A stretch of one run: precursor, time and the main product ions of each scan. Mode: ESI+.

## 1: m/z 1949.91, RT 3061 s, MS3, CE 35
strong (>30%): 1910.8923 1928.0300 1894.7280 1931.8621
medium (5-30%): 1947.6028 1932.6917 1876.8601 1824.7097 1937.2749 1908.6731 1925.7576 1816.4114 1899.1423 1915.2454 1846.2058 1797.6135 1851.6130 1833.8315 1940.8545 1939.0791 1859.2937 1935.0322 1893.3425 1920.6833 1919.7358 1922.6052 1827.2310
weak (<5%): 1681.7686 1907.9902 1803.9055 1785.9490 1917.5859 1709.7751 1870.6716 1292.1824 1844.1265

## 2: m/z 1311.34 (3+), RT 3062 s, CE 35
strong (>30%): 1985.9407 1931.1653 1997.6667
medium (5-30%): 1949.4241 1933.5427 1913.0999 1952.3962 1993.9122 1809.9908 1994.8336 1977.7581 1996.3168 1991.9767 1995.6033 1938.4176 1940.6891 1791.9484 1922.6135 1992.9086 1960.7267 1984.6390 1946.6595 1803.5162 1942.6757 1955.5013 1957.0392
weak (<5%): 1849.2004 1958.4047 1926.9213 1901.2296 1971.8313 1988.6414 1999.4574 1916.9591 1923.7094 1973.8500

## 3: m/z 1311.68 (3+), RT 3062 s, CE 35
strong (>30%): 1998.1259 1958.0101 1963.0883 1999.9943
medium (5-30%): 1970.5558 1982.2864 1990.6337 1974.5144 1927.8893 1987.5281 1968.9803 1976.9060 1941.1941 1992.7722 1900.9952 1956.8910 1938.5211 1986.6420 1945.0660 1937.3966 1872.9084 1977.8004 1988.5614 1939.8302 1998.9801 1948.8177 1897.8054 1979.1418 1905.8866 1980.3585
weak (<5%): 1882.2473 1926.6888 1913.0131 1960.7001 1924.3881 1769.9855

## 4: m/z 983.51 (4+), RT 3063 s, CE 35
strong (>30%): 1973.5897 1987.0763 1873.7395 1995.5276 1058.3538 1375.8470 1020.7035 1201.5646 1946.8094 1347.3451 1096.3064 758.5190 1945.6145 1944.3685 749.0381 1480.8009 917.6912 1145.0790 1858.4524
medium (5-30%): 644.3036 1849.3683 1988.4260 1046.7947 1202.2677 1530.3502 1229.2600 1011.9332 1282.9401 1045.2705 953.7599 1271.9454 1936.3723 871.5707 1644.0602 1180.5472 1941.7600

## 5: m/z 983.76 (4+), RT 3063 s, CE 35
strong (>30%): 1983.3020 1058.4978 1951.9475 1982.1139 917.7562 1020.5393 1096.3359 1201.6937 1972.4910 1918.8406 758.3140
medium (5-30%): 1956.5087 1347.8182 1988.9598 1347.1133 1271.6451 1995.4877 1992.6610 1132.5706 954.2798 1950.5159 1997.6715 644.4235 1283.8801 1480.5739 1976.9637 1954.4689 1968.9124 1964.9539 1993.3363 1063.5909 1191.0675 1275.0435 1375.6337 1088.3811 1059.8412

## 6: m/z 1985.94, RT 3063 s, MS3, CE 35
strong (>30%): 1947.2839 1972.2122 1942.5657
medium (5-30%): 1984.0698 1955.9023 1971.0735 1977.6472 1978.3032 1937.5212 1982.3254 1949.2786 1975.2336 1927.1726 1915.7200 1856.8557 1939.8372 1960.8030 1968.4941 1981.4133
weak (<5%): 1815.6128 1892.7913 1969.4089 1868.3655 1906.9973 1963.4375 1954.1143 1934.7156 1966.7737 1959.3613 1858.6721 1904.1030 1979.1487 1903.3540 1900.6328 1922.6130 1973.3594

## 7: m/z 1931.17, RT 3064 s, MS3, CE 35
strong (>30%): 1913.9983 1805.5583 1881.8748
medium (5-30%): 1898.3638 1925.1379 1888.2554 1897.1936 1832.1201 1913.1650 1870.0996 1845.2104 1887.2161 1907.2593 1903.1755 1911.1926
weak (<5%): 1895.0061 1908.7859 1848.6641 1830.3621 1919.7175 1751.7803 1838.8413 1705.9739 1905.5894 1927.5173 1739.0554 1855.0967 1824.3433 1856.6238 1916.2017 1894.0693 1778.2148 1871.0601 1883.2434 910.6898 1909.4978

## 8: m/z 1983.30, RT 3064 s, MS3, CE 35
strong (>30%): 1904.3811 1979.5576 1978.0576 1957.3840 1912.5286 1948.7395 1871.1001 1914.8464 1961.7097
medium (5-30%): 1932.2908 1918.8870 1903.4773 1970.8418 1917.3738 1926.2349 1825.0444 1939.7070 1971.9861 1829.5764 1944.8318 1879.9990 1965.6550 1968.1536 1967.1011 1876.4634 1934.3333 1927.2285 1977.0271 1945.8884 1885.7649 1976.2351 1949.6624
weak (<5%): 1952.6726 1938.1460 1902.1965 1929.6687

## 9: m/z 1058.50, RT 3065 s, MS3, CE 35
strong (>30%): 1042.8644 1020.9668
medium (5-30%): 547.4402

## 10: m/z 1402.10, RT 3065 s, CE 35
strong (>30%): 1341.6639 1054.1545 688.2220 713.3353

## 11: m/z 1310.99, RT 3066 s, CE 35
strong (>30%): 1094.9812 697.2107 722.7971
medium (5-30%): 402.3398

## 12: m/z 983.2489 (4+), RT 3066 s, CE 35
strong (>30%): 1942.4021 1948.0173 1976.7019 1975.9535 1967.6190 1964.0997 1911.7742
medium (5-30%): 1862.8263 1997.5345 1201.8085 1953.9163 1931.5199 1907.0433 1926.1681 1021.0231 1058.4382 1983.4309 917.7467 1934.3754 1999.0540 1957.0250 1283.6454 1987.9030 1096.3586 1941.0934 1937.0540 1979.9606 1972.5642 1957.6459 1376.3472 954.3435 1990.7795 1097.0416 943.0608 1530.4097 991.4780

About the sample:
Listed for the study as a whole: food metagenome, blank sample
Acquired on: LTQ-FT (Thermo Fisher Scientific)
Run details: organism: food metagenome; food: Liquid milk
Project: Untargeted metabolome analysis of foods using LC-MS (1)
